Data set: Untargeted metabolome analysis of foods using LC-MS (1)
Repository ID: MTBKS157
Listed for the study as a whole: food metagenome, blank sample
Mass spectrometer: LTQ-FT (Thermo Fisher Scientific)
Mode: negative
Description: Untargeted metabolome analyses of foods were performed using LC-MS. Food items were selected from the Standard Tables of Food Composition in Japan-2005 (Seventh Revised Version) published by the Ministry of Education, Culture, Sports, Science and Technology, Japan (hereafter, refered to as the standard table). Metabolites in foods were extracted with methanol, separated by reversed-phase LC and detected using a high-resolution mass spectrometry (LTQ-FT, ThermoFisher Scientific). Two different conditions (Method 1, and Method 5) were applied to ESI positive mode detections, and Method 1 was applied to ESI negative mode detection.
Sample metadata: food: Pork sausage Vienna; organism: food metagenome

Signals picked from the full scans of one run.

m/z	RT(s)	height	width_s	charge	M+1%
446.059	4931	4.9e3	22	1	19
597.235	4931	3.4e3	28	1	26
640.347	4934	2.7e3	33	-	-
313.181	4936	3.0e3	15	-	-
612.331	4936	2.6e3	39	-	-
434.268	4941	7.5e3	12	1	28
285.207	4946	8.4e3	23	1	20
434.268	4949	8.4e3	19	1	26
339.236	4949	2.7e3	120	-	-
464.278	4951	2.9e3	26	-	-
1033.663	4957	2.7e3	16	1	49
269.212	4959	8.0e3	35	1	18
1053.596	4959	7.0e3	19	1	63
329.249	4959	5.0e3	21	-	-
584.253	4959	3.3e3	21	1	38
357.247	4962	3.0e3	32	-	-
1045.627	4965	4.4e3	24	1	59
305.249	4975	3.6e3	22	1	26
598.336	4981	1.5e4	35	1	30
504.310	4981	1.4e4	40	1	24
554.302	4981	1.2e4	37	-	-
1021.627	4981	3.9e3	22	1	45
311.223	4981	2.8e3	45	1	30
556.299	4984	4.6e3	40	1	29
564.319	4984	3.1e3	19	-	-
679.391	4986	5.4e3	21	1	39
725.396	4989	1.3e4	21	1	38
834.586	4992	7.9e3	21	1	45
528.310	4992	7.2e3	37	-	-
715.368	4992	3.4e3	21	1	44
520.085	4992	2.6e3	91	-	-
858.586	4994	4.2e3	21	1	57
518.089	4994	3.8e3	46	-	-
578.302	4997	6.0e3	48	1	32
478.294	5010	5.6e3	50	-	-
457.236	5010	2.8e3	32	-	-
337.238	5010	2.8e3	24	-	-
544.268	5013	1.3e4	35	1	30
452.278	5016	3.0e4	27	1	21
502.294	5018	2.4e4	27	1	27
538.315	5021	3.4e4	53	1	26
422.268	5021	2.1e4	27	1	22
528.286	5021	3.4e3	48	-	-
433.236	5029	9.0e3	29	1	20
538.096	5032	4.1e3	88	-	-
593.273	5032	3.5e3	40	1	32
506.106	5032	2.8e3	79	-	-
526.294	5034	1.8e4	24	1	30
494.124	5034	1.6e4	82	-	-
357.247	5034	5.4e3	73	1	23
546.286	5034	3.8e3	37	-	-
552.138	5034	2.6e3	58	-	-
617.273	5037	1.1e4	48	1	36
784.448	5037	9.4e3	87	-	-
454.153	5037	8.9e3	84	-	-
503.316	5037	6.1e3	21	1	31
787.448	5037	3.0e3	42	-	-
582.263	5037	2.7e3	39	-	-
424.283	5045	3.7e3	26	1	19
612.331	5047	1.1e4	33	1	38
516.390	5053	3.0e3	35	-	-
690.544	5053	2.6e3	18	-	-
460.272	5053	2.6e3	16	-	-
921.575	5058	1.0e4	20	1	47
355.155	5058	5.3e3	27	1	28
868.538	5058	3.1e3	20	-	-
979.617	5060	1.4e4	24	1	64
854.559	5060	3.3e3	22	1	57
518.242	5060	3.3e3	22	-	-
313.239	5060	3.1e3	42	-	-
1343.907	5060	2.6e3	37	-	-
690.532	5060	2.6e3	48	-	-
528.271	5063	3.8e3	20	1	26
878.523	5063	2.8e3	230	1	62
963.584	5065	7.1e3	19	1	60
251.072	5065	2.7e3	19	-	-
613.807	5065	2.7e3	32	-	-
554.302	5067	2.6e4	32	1	28
493.130	5067	8.6e3	82	-	-
836.547	5067	4.2e3	22	-	-
443.224	5067	4.1e3	66	-	-
411.234	5067	3.6e3	68	1	22
429.245	5067	3.2e3	37	-	-
488.135	5067	2.8e3	84	-	-
613.816	5067	2.6e3	60	-	-
504.310	5070	1.9e4	45	1	26
1021.627	5070	8.5e3	21	1	52
305.249	5070	5.1e3	19	1	23
581.321	5070	4.4e3	29	1	37
564.320	5070	2.7e3	32	-	-
1354.016	5070	2.7e3	37	-	-
572.482	5072	4.5e3	42	1	30
456.150	5074	5.2e3	79	-	-
339.236	5074	4.1e3	143	1	23
269.212	5077	4.0e3	19	-	-
295.228	5077	3.8e3	24	-	-
929.660	5079	2.6e3	15	1	52
991.698	5084	4.9e3	26	1	53
611.251	5087	1.3e4	23	1	31
462.336	5087	7.4e3	31	1	30
